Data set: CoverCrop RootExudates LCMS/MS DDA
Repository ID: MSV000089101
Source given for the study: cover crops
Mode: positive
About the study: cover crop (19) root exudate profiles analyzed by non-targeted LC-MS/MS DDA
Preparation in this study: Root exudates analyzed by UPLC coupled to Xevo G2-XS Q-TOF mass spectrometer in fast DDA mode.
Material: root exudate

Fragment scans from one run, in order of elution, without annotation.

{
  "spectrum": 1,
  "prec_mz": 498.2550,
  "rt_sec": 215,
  "ms2": [[155.042,10],[156.075,21],[158.125,9],[175.120,18],[245.043,8],[258.173,8],[265.112,10],[326.172,11],[347.198,8],[354.251,12],[434.257,17],[439.260,9],[452.265,9],[452.283,11],[480.268,100],[480.303,14],[481.259,11],[481.273,8]]
}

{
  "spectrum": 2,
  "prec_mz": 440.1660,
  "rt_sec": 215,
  "ms2": [[98.017,15],[105.074,20],[109.029,23],[114.055,100],[114.063,16],[156.084,16],[174.081,25],[184.079,20],[187.063,16],[207.071,18],[224.134,14],[249.131,17],[253.170,17],[254.123,20],[300.104,32],[422.245,33],[423.197,17],[440.159,21]]
}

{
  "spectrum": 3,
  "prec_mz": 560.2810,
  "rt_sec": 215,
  "ms2": [[103.045,69],[176.119,57],[229.129,43],[233.124,50],[277.022,57],[296.146,45],[332.203,57],[368.180,51],[387.117,43],[412.174,53],[441.178,48],[444.228,76],[447.251,44],[478.276,61],[501.189,55],[519.290,91],[542.206,58],[543.193,100]]
}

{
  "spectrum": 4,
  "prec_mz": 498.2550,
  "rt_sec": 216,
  "ms2": [[175.120,13],[250.109,14],[260.003,11],[276.032,7],[310.189,12],[359.162,7],[368.666,7],[378.229,7],[395.259,7],[422.669,9],[434.267,22],[439.252,11],[452.269,8],[452.285,7],[453.286,8],[454.255,9],[480.270,100],[481.266,10]]
}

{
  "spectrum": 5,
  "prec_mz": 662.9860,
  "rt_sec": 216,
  "ms2": [[70.066,13],[176.080,15],[183.151,20],[186.125,44],[214.129,16],[318.225,14],[435.091,15],[481.228,13],[484.222,15],[493.184,13],[529.322,21],[533.261,13],[591.623,100],[591.957,94],[592.281,15],[592.301,30],[592.626,18],[651.323,16]]
}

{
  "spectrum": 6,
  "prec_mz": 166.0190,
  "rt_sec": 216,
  "ms2": [[79.058,11],[84.960,100],[84.967,14],[97.033,9],[105.033,8],[109.051,17],[110.074,7],[115.054,7],[115.062,5],[120.087,5],[121.030,11],[121.035,25],[121.080,7],[123.075,7],[136.085,5],[140.045,7],[140.051,12],[152.064,15]]
}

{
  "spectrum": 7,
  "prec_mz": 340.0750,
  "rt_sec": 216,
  "ms2": [[93.076,14],[95.032,12],[97.065,17],[114.098,16],[149.024,100],[150.031,17],[158.069,18],[183.146,12],[193.106,14],[207.059,12],[207.066,36],[236.059,15],[251.123,21],[261.153,13],[262.117,16],[267.114,13],[277.198,12],[281.140,12]]
}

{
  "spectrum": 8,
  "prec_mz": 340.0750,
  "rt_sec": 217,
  "ms2": [[114.092,9],[120.083,8],[121.034,18],[144.075,8],[149.024,100],[170.071,8],[198.152,8],[207.064,12],[207.076,33],[209.159,13],[209.169,18],[220.173,9],[248.173,9],[251.135,9],[267.121,7],[279.111,8],[305.120,7],[322.246,10]]
}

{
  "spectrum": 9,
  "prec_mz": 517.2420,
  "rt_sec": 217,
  "ms2": [[128.120,27],[137.071,10],[145.040,8],[175.122,45],[177.055,100],[178.061,11],[179.071,21],[179.831,11],[273.196,9],[289.183,8],[355.114,16],[373.133,23],[415.255,10],[419.211,13],[421.651,10],[459.190,10],[467.747,13],[500.243,19]]
}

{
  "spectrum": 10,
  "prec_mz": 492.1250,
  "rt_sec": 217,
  "ms2": [[127.039,24],[153.048,19],[181.090,19],[207.058,27],[207.070,64],[225.076,30],[249.013,27],[252.086,27],[253.084,21],[268.082,41],[301.141,29],[301.348,21],[324.107,100],[329.693,22],[349.263,21],[356.092,21],[386.243,23],[472.146,21]]
}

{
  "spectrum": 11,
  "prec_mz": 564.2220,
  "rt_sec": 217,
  "ms2": [[191.117,6],[195.062,25],[195.072,19],[204.138,13],[205.032,5],[222.143,6],[222.159,6],[325.228,5],[345.166,11],[365.702,5],[366.191,100],[367.200,10],[399.124,4],[449.265,5],[487.167,9],[505.169,4],[505.181,10]]
}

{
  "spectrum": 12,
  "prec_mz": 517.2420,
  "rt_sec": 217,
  "ms2": [[128.113,18],[129.100,23],[130.100,24],[145.029,47],[152.093,18],[175.120,90],[177.055,100],[180.092,30],[260.151,28],[319.173,19],[320.103,24],[326.139,24],[365.061,19],[368.222,20],[403.153,18],[457.153,24],[462.736,35],[500.063,19]]
}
